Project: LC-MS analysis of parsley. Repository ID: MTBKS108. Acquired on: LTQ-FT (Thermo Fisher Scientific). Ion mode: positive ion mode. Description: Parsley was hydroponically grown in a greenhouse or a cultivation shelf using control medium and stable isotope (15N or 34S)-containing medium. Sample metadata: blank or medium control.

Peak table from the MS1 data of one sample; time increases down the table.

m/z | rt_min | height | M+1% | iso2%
581.5579 | 0.13 | 1.3e3 | - | -
526.1395 | 0.52 | 1.4e3 | - | -
480.3895 | 0.52 | 1.1e3 | - | -
649.9483 | 0.61 | 1.6e3 | - | -
613.8172 | 0.75 | 1.9e3 | - | -
581.5117 | 0.75 | 1.8e3 | - | -
690.5407 | 0.75 | 1.6e3 | - | -
552.4378 | 0.75 | 1.6e3 | - | -
526.1314 | 0.75 | 1.5e3 | - | -
649.9226 | 0.75 | 1.4e3 | - | -
480.3826 | 0.75 | 1.1e3 | - | -
736.5868 | 0.75 | 1.1e3 | - | -
690.5573 | 0.79 | 1.6e3 | - | -
502.2265 | 0.79 | 1.0e3 | - | -
613.8312 | 0.84 | 1.9e3 | - | -
552.4488 | 0.84 | 1.7e3 | - | -
649.9357 | 0.84 | 1.6e3 | - | -
526.1436 | 0.84 | 1.5e3 | - | -
1381.0801 | 0.84 | 1.1e3 | - | -
581.5286 | 0.89 | 1.7e3 | - | -
502.2313 | 0.89 | 1.0e3 | - | -
649.9417 | 0.93 | 1.4e3 | - | -
526.1513 | 0.97 | 1.5e3 | - | -
480.3894 | 0.97 | 1.2e3 | - | -
649.9531 | 1.11 | 1.5e3 | - | -
736.6116 | 1.11 | 1.0e3 | - | -
613.8468 | 1.17 | 1.8e3 | - | -
581.5396 | 1.17 | 1.7e3 | - | -
552.4627 | 1.17 | 1.7e3 | - | -
690.5757 | 1.17 | 1.5e3 | - | -
526.1571 | 1.17 | 1.5e3 | - | -
613.8663 | 1.26 | 1.8e3 | - | -
581.5577 | 1.26 | 1.6e3 | - | -
552.4808 | 1.26 | 1.5e3 | - | -
649.9718 | 1.26 | 1.5e3 | - | -
690.5943 | 1.26 | 1.4e3 | - | -
526.1725 | 1.26 | 1.4e3 | - | -
613.8606 | 1.36 | 9.8e2 | - | -
613.8506 | 1.47 | 1.8e3 | - | -
552.4684 | 1.47 | 1.5e3 | - | -
480.4094 | 1.47 | 1.2e3 | - | -
690.5451 | 1.60 | 1.5e3 | - | -
613.8201 | 1.65 | 1.6e3 | - | -
552.4226 | 1.65 | 1.0e3 | - | -
526.1383 | 1.71 | 1.6e3 | - | -
581.5209 | 1.81 | 1.8e3 | - | -
552.4450 | 1.81 | 1.7e3 | - | -
502.2237 | 1.81 | 1.0e3 | - | -
480.3865 | 1.87 | 1.2e3 | - | -
409.2173 | 1.87 | 1.0e3 | - | -
613.8439 | 1.97 | 1.4e3 | - | -
552.4599 | 1.97 | 1.2e3 | - | -
480.3988 | 2.03 | 1.3e3 | - | -
526.1291 | 2.23 | 1.6e3 | - | -
581.5108 | 2.23 | 1.5e3 | - | -
552.4352 | 2.23 | 1.5e3 | - | -
649.9212 | 2.23 | 1.4e3 | - | -
502.2150 | 2.23 | 9.8e2 | - | -
613.7928 | 2.28 | 1.2e3 | - | -
613.7842 | 2.28 | 1.0e3 | - | -
613.8030 | 2.33 | 1.5e3 | - | -
581.4977 | 2.33 | 1.4e3 | - | -
552.4233 | 2.33 | 1.4e3 | - | -
690.5267 | 2.33 | 1.3e3 | - | -
649.9084 | 2.33 | 1.3e3 | - | -
552.4522 | 2.44 | 1.7e3 | - | -
649.9382 | 2.44 | 1.5e3 | - | -
502.2306 | 2.44 | 1.1e3 | - | -
526.1430 | 2.49 | 1.6e3 | - | -
736.5933 | 2.49 | 1.1e3 | - | -
441.9618 | 2.49 | 1.0e3 | - | -
526.1471 | 2.54 | 1.5e3 | - | -
480.3948 | 2.60 | 1.3e3 | - | -
409.2253 | 2.60 | 1.0e3 | - | -
613.8189 | 2.74 | 1.8e3 | - | -
690.5423 | 2.74 | 1.5e3 | - | -
649.9208 | 2.74 | 1.5e3 | - | -
526.1329 | 2.74 | 1.3e3 | - | -
480.3831 | 2.74 | 1.1e3 | - | -
581.5083 | 2.85 | 1.6e3 | - | -
552.4340 | 2.85 | 1.3e3 | - | -
526.1252 | 2.85 | 1.3e3 | - | -
736.5657 | 2.85 | 1.0e3 | - | -
552.4221 | 2.90 | 1.3e3 | - | -
690.5240 | 2.90 | 1.2e3 | - | -
613.8492 | 2.99 | 1.8e3 | - | -
581.5404 | 2.99 | 1.7e3 | - | -
526.1591 | 2.99 | 1.5e3 | - | -
649.9569 | 2.99 | 1.5e3 | - | -
552.4637 | 2.99 | 1.5e3 | - | -
581.5090 | 3.13 | 1.5e3 | - | -
690.5338 | 3.13 | 1.4e3 | - | -
649.9194 | 3.13 | 1.3e3 | - | -
613.8265 | 3.23 | 2.1e3 | - | -
581.5199 | 3.23 | 1.8e3 | - | -
552.4454 | 3.23 | 1.7e3 | - | -
690.5538 | 3.23 | 1.6e3 | - | -
526.1397 | 3.23 | 1.6e3 | - | -
480.3895 | 3.23 | 1.3e3 | - | -
1381.0628 | 3.23 | 1.1e3 | - | -
